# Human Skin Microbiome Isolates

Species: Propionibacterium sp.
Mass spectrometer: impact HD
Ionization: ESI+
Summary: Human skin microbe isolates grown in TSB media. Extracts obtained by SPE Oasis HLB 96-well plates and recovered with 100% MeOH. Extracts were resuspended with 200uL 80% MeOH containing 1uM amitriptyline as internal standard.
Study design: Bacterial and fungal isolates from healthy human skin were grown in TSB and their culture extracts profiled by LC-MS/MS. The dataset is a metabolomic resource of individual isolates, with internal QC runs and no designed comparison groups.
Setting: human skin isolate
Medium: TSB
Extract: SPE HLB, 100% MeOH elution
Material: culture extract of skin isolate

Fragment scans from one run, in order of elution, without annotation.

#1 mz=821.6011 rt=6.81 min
Peak m/z	175.0160	200.9313	240.9517	333.2272	519.2531	685.4374	819.5358	819.6052	821.5995
Int.	1	1	1	1	1	1	1	1	100

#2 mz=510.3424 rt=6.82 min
Peak m/z	123.0887	171.0421	175.0132	184.8672	228.2176	256.2491	257.2539	274.2567	283.2499	284.2543	325.1494	507.2118	507.2556	507.3240	508.3235	510.3388
Int.	6	11	8	6	14	93	18	7	100	18	7	7	11	15	6	83

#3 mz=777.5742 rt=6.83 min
Peak m/z	194.9808	226.9378	437.1878	775.5148	777.5733
Int.	2	1	1	2	100

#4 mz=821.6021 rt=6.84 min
Peak m/z	209.0618	283.0018	821.6010
Int.	1	2	100

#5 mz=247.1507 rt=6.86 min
Peak m/z	107.0309	120.0542	124.0599	125.0646	148.0624	154.0496	165.0903
Int.	11	6	100	3	19	5	10

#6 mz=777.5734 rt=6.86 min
Peak m/z	64.9422	163.0869	285.0251	774.5196	775.5570	777.5735
Int.	1	1	2	1	1	100

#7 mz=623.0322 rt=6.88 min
Peak m/z	125.9642	269.9245	287.9340	289.9293	290.9156	291.9243	309.9384	329.9468	331.9430	333.9385	351.9508	353.9475	371.9604	373.9559	391.9643	393.9637	395.9583	413.9699	415.9653	455.9820	457.9769	475.9882	477.9843	478.9794	540.0027	541.0074	558.0149	623.0306
Int.	6	4	4	9	4	6	4	4	15	4	11	5	4	4	4	27	4	15	11	22	5	24	39	4	100	10	35	76

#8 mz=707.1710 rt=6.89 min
Peak m/z	123.0123	184.8660	223.0441	244.8284	264.9628	277.1698	299.0497	355.0596	356.0624	357.0545	358.0561	359.0123	361.0201	537.4807	551.3295	663.4497	703.4974	705.4930	707.1699
Int.	1	1	3	1	1	1	1	2	1	1	1	1	1	1	2	1	1	1	100

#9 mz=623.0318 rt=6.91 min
Peak m/z	267.9273	269.9224	274.9184	287.9334	289.9299	290.9158	291.9282	311.9340	329.9448	331.9429	333.9399	351.9505	353.9453	373.9550	391.9669	393.9628	395.9580	413.9705	415.9643	455.9817	457.9800	475.9887	477.9858	540.0032	541.0040	558.0140	623.0316
Int.	4	4	5	4	9	4	4	4	4	12	4	10	6	5	4	24	4	14	16	22	7	25	40	100	9	31	90

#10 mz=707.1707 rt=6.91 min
Peak m/z	123.0144	184.8659	225.0311	249.0936	284.9991	286.9980	299.0531	300.0520	301.0459	355.0621	356.0612	357.0576	358.0631	360.0174	362.0153	367.2073	373.0977	431.0777	495.2700	537.4755	551.3231	607.3813	705.3671	705.5083	707.1710
Int.	1	1	1	1	1	1	1	1	1	2	2	3	1	1	1	1	1	2	2	1	1	1	1	2	100

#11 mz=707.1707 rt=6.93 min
Peak m/z	167.0297	181.0632	184.8676	200.9362	223.0464	224.0486	227.0243	283.0547	284.9949	299.0457	300.0473	301.0458	355.0558	356.0600	357.0597	361.0186	379.1623	495.2651	537.4822	551.3280	552.3339	703.5107	705.3653	705.4709	707.1705
Int.	1	1	1	1	2	2	1	1	1	1	1	2	2	2	4	1	1	2	2	1	1	1	1	1	100

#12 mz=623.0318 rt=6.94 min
Peak m/z	125.9639	269.9227	287.9372	289.9300	290.9123	311.9344	329.9483	331.9427	333.9406	351.9509	352.9341	353.9468	373.9556	393.9627	413.9695	415.9675	455.9830	457.9793	475.9885	477.9847	540.0038	541.0047	558.0154	623.0305
Int.	4	5	4	9	4	4	5	11	4	9	4	5	4	20	16	13	19	7	21	37	100	8	32	91

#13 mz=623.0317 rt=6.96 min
Peak m/z	125.9641	269.9231	274.9170	287.9334	289.9319	290.9138	291.9256	311.9362	329.9498	331.9426	349.9542	351.9506	353.9449	373.9557	391.9706	393.9626	395.9611	413.9698	415.9660	455.9809	457.9772	475.9892	477.9852	478.9810	540.0032	541.0060	558.0144	623.0311
Int.	5	4	4	4	5	5	5	4	7	15	5	10	5	6	5	24	5	15	13	22	9	24	42	4	100	8	38	84

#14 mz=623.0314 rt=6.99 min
Peak m/z	125.9645	247.9151	267.9257	269.9221	287.9342	289.9297	290.9155	291.9264	329.9481	331.9444	333.9398	349.9536	351.9498	353.9482	373.9551	393.9623	395.9599	413.9703	415.9665	455.9835	457.9738	475.9894	477.9841	540.0031	541.0062	558.0139	559.0146	623.0317
Int.	5	4	4	5	6	9	5	5	6	16	5	4	12	6	4	27	5	16	13	21	7	23	40	100	9	37	4	80

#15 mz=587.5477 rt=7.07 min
Peak m/z	171.0396	177.0274	184.8682	519.2615	520.2635	584.4750	585.3140	585.4322	587.5476
Int.	1	1	3	2	2	1	1	6	100

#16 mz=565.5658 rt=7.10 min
Peak m/z	90.9451	109.0710	161.1070	184.8670	209.0982	226.9315	267.2548	281.2817	282.2667	283.2674	284.2812	298.3351	299.2948	300.2981	309.3130	310.2993	311.3017	312.3105	327.3239	328.3287	563.3469	563.4229	565.5592
Int.	3	3	3	6	4	4	3	15	89	22	7	4	18	10	17	100	23	6	18	7	5	5	5

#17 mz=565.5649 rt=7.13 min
Peak m/z	184.8713	197.0609	267.2537	281.2818	282.2654	283.2688	284.2816	299.2921	300.2974	309.3153	310.2990	311.3038	312.3159	327.3250	562.5195	563.3099	563.3587	565.5604
Int.	4	3	5	12	100	22	4	15	5	16	89	27	6	16	3	3	5	3

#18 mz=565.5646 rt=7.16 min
Peak m/z	267.2530	281.2805	282.2656	283.2706	284.2806	299.2936	300.2975	309.3163	310.2985	311.3014	312.3116	327.3256	328.3291
Int.	3	13	78	18	6	17	6	15	100	21	6	19	4

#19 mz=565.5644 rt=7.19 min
Peak m/z	281.2796	282.2658	283.2702	284.2784	299.2929	309.3133	310.2990	311.2994	327.3261	328.3318	565.5660
Int.	12	100	19	6	16	15	87	23	16	7	4

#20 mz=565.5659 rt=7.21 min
Peak m/z	184.8696	281.2836	282.2656	283.2693	284.2807	299.2911	300.2940	309.3145	310.2999	311.3009	312.3160	327.3250	328.3321	563.3627
Int.	3	12	95	23	5	13	3	20	100	25	5	11	3	3

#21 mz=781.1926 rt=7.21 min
Peak m/z	184.8683	216.9031	223.0436	226.9378	299.0465	355.0619	357.0591	359.0253	360.0216	361.0104	511.2705	587.5453	779.5156	779.6863	781.1902
Int.	3	2	3	2	5	5	3	3	2	2	2	3	4	2	100

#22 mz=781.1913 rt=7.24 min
Peak m/z	158.9395	181.0611	211.0728	223.0475	225.0234	226.9377	284.8047	284.9943	286.9954	297.0680	299.0510	300.0559	355.0617	356.0615	357.0603	358.0599	359.0203	361.0222	371.0929	373.0922	437.1934	778.5463	779.4363	779.5513	781.1904
Int.	1	1	1	1	1	1	1	2	1	1	2	1	4	3	6	1	4	1	1	2	1	1	1	1	100

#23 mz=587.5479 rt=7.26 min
Peak m/z	519.2590	585.4200	585.4821	587.5479
Int.	1	1	1	100

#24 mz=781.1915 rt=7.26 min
Peak m/z	116.1158	149.0248	184.8684	223.0447	225.0319	268.9857	281.0382	282.0434	284.9935	285.9975	299.0517	300.0469	301.0493	302.0546	355.0609	356.0608	357.0602	358.0593	360.0207	361.0136	372.0962	383.1890	429.0825	587.5474	781.1917
Int.	2	1	1	1	1	1	2	1	2	1	3	1	2	1	3	3	3	2	1	1	1	1	2	1	100

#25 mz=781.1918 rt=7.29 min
Peak m/z	116.1155	134.9785	224.0485	226.9333	253.1270	284.9959	299.0520	320.8550	355.0600	356.0580	357.0606	359.0162	431.0843	519.2712	778.5562	779.4971	781.1895
Int.	2	2	2	2	2	2	3	2	6	3	5	2	2	2	2	2	100

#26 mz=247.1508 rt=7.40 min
Peak m/z	83.0273	107.0307	124.0593	125.0620	148.0615	165.0901
Int.	4	8	100	9	21	13

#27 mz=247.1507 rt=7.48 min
Peak m/z	107.0311	124.0596	125.0640	148.0629	165.0913
Int.	7	100	4	21	10

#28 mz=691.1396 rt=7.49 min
Peak m/z	158.9408	172.9554	240.9562	299.0496	300.0512	301.0461	311.2843	357.0549	439.2012	629.5543	687.4447	688.4492	689.4904	691.1393
Int.	3	3	3	3	3	3	14	3	3	3	20	7	5	100

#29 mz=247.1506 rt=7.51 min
Peak m/z	83.0282	107.0303	124.0595	125.0626	148.0615	165.0904	189.0938
Int.	3	8	100	7	26	13	4

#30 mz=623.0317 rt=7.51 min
Peak m/z	287.9327	289.9306	291.9303	311.9339	329.9468	331.9421	333.9381	351.9535	352.9372	373.9608	393.9619	395.9566	411.9756	413.9710	414.9674	415.9656	455.9840	457.9776	475.9885	477.9857	478.9832	540.0034	541.0042	558.0145	621.4120	623.0317
Int.	6	7	4	4	4	13	8	6	5	5	18	5	5	10	4	13	13	7	21	36	4	100	14	33	6	93

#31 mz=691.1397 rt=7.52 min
Peak m/z	123.0135	158.9425	160.9967	181.0605	184.8708	189.0305	200.9299	223.0464	226.9334	299.0418	311.2841	356.0651	437.1902	519.2688	520.2562	535.2867	629.5593	687.4466	687.5327	687.5790	688.4486	689.4553	689.5193	691.1396
Int.	7	5	6	8	6	5	7	7	9	5	29	5	6	10	5	5	8	21	6	9	18	11	18	100

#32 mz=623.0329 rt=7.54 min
Peak m/z	184.8719	200.9337	247.9194	269.9213	289.9292	290.9139	291.9287	331.9437	351.9501	353.9423	354.9326	371.9570	391.9693	393.9608	395.9594	413.9692	415.9654	455.9837	457.9776	475.9875	477.9877	478.9913	496.0006	540.0028	541.0088	558.0136	621.4222	623.0310
Int.	4	6	4	5	4	5	4	20	10	7	3	4	5	24	5	17	17	22	7	29	33	4	4	100	9	32	4	89

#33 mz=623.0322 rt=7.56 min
Peak m/z	206.9510	269.9197	287.9346	289.9353	290.9234	291.9230	311.9417	331.9434	333.9399	349.9547	351.9495	353.9441	373.9524	391.9700	393.9628	395.9560	413.9704	414.9601	415.9662	455.9806	457.9787	475.9909	477.9845	540.0029	541.0096	558.0151	620.4420	623.0305
Int.	4	6	9	8	5	7	4	19	6	5	7	4	6	4	27	7	19	4	21	20	6	32	41	100	11	37	5	86

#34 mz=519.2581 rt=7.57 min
Peak m/z	184.8649	209.0545	455.3447	516.4078	516.4410	517.3829	519.2567
Int.	4	4	3	3	4	15	100

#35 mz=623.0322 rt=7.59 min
Peak m/z	200.9359	245.9194	287.9361	289.9243	290.9112	292.9119	311.9396	329.9478	331.9456	333.9418	351.9494	352.9369	353.9454	393.9625	413.9726	415.9627	455.9817	475.9903	477.9846	478.9839	495.9965	540.0031	541.0141	558.0154	559.0106	620.4566	621.4183	623.0313
Int.	4	4	4	4	6	5	4	5	13	4	8	4	7	24	14	11	20	22	43	6	4	100	9	25	7	4	5	79

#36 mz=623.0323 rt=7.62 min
Peak m/z	123.0118	125.9627	204.9546	247.9203	269.9210	289.9324	290.9114	311.9364	329.9485	331.9457	333.9393	349.9542	351.9518	353.9490	373.9588	393.9612	413.9688	415.9648	455.9829	457.9768	475.9876	477.9860	478.9882	540.0032	541.0066	558.0172	621.4050	623.0314
Int.	6	5	6	6	7	7	6	4	7	14	7	4	9	8	7	20	14	13	24	14	26	47	5	96	12	35	7	100

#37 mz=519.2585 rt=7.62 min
Peak m/z	158.9407	517.2768	517.3723	517.4651	519.2573
Int.	5	4	11	3	100

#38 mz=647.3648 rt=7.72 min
Peak m/z	158.9431	172.9603	200.9336	226.9348	249.1670	295.1372	329.1576	585.5231	587.4907	644.3583	644.5627	645.3104	645.4117	645.5117	647.3639
Int.	2	1	1	1	1	1	1	2	1	1	2	1	2	2	100

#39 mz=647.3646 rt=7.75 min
Peak m/z	90.9448	104.9618	123.0156	158.9390	205.0269	226.9329	277.1219	347.1734	551.3101	644.5441	645.4965	645.5483	645.6108	647.3634
Int.	1	1	1	1	1	1	1	1	1	1	1	1	1	100

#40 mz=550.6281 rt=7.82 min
Peak m/z	123.0170	158.9399	175.0112	181.0617	200.9365	235.1111	267.1113	270.2309	298.3323	473.3892	479.2628	547.3474	548.4517	550.6270
Int.	3	4	3	2	2	3	3	5	4	1	2	2	2	100

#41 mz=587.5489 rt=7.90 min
Peak m/z	123.0125	132.9608	158.9412	179.0493	181.0635	226.9351	237.0920	365.1438	437.1832	474.3122	497.2708	519.2607	520.2621	521.2632	530.3754	585.2940	585.4498	585.5259	587.5496
Int.	3	3	6	3	3	4	3	3	3	5	3	47	12	3	3	3	15	6	100

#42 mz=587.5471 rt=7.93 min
Peak m/z	123.0139	158.9433	177.0327	179.0845	200.9351	209.9249	221.0984	226.9313	283.0999	418.2468	474.3033	519.2563	520.2629	521.2693	530.3691	584.5129	585.2754	585.3788	585.4464	585.5090	587.5483
Int.	4	4	3	3	4	3	2	3	3	3	5	30	16	3	3	2	3	3	19	5	100

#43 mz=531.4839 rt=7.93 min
Peak m/z	90.9451	123.0143	158.9407	172.9599	277.1421	295.1390	367.1326	461.2729	529.2747	529.3389	529.3700	529.4150	531.4817
Int.	7	4	5	3	3	2	3	3	2	4	3	5	100

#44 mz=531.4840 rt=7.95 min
Peak m/z	90.9465	148.9586	158.9396	172.9584	193.0589	226.9316	315.1778	529.2825	529.3772	529.4225	529.4523	531.4824
Int.	9	3	5	3	3	6	3	4	4	6	6	100

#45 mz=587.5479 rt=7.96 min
Peak m/z	158.9416	177.0292	181.0632	226.9326	474.3056	497.2753	519.2576	520.2590	521.2645	585.4491	585.5233	587.5485
Int.	6	3	5	4	2	2	35	18	6	21	4	100

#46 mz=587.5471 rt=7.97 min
Peak m/z	158.9382	214.9530	497.2820	519.2589	520.2662	584.4621	585.3065	585.4492	585.5235	587.5482
Int.	4	3	2	37	12	3	2	14	4	100

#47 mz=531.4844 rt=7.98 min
Peak m/z	90.9447	158.9410	181.0621	217.0290	226.9330	337.1020	471.3380	529.2769	529.4199	529.4570	531.4845
Int.	5	11	5	3	5	3	3	5	7	5	100

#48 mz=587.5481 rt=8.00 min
Peak m/z	90.9447	158.9440	181.0633	184.8696	437.1885	497.2701	519.2582	520.2609	521.2617	585.2916	585.4465	585.5193	587.5486
Int.	7	4	3	3	3	5	36	11	3	2	24	5	100

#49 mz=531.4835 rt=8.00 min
Peak m/z	90.9445	132.9614	158.9407	172.9593	226.9342	473.3987	529.2809	529.4005	529.4539	531.4839
Int.	10	3	11	4	6	3	4	3	5	100

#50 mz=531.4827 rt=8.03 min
Peak m/z	90.9443	134.9789	158.9397	172.9566	175.0143	177.0291	193.0633	223.0713	226.9336	251.1105	275.1144	361.1137	473.3911	529.2695	529.3630	529.4193	529.4576	531.4837
Int.	10	7	13	5	9	5	6	4	10	7	4	4	4	6	7	6	9	100

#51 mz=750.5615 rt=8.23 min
Peak m/z	88.0800	89.0824	90.9440	158.9402	172.9604	226.9365	240.9485	295.1407	409.1487	685.4373	686.4437	687.4332	709.3762
Int.	100	6	10	14	8	18	13	6	6	82	20	9	6
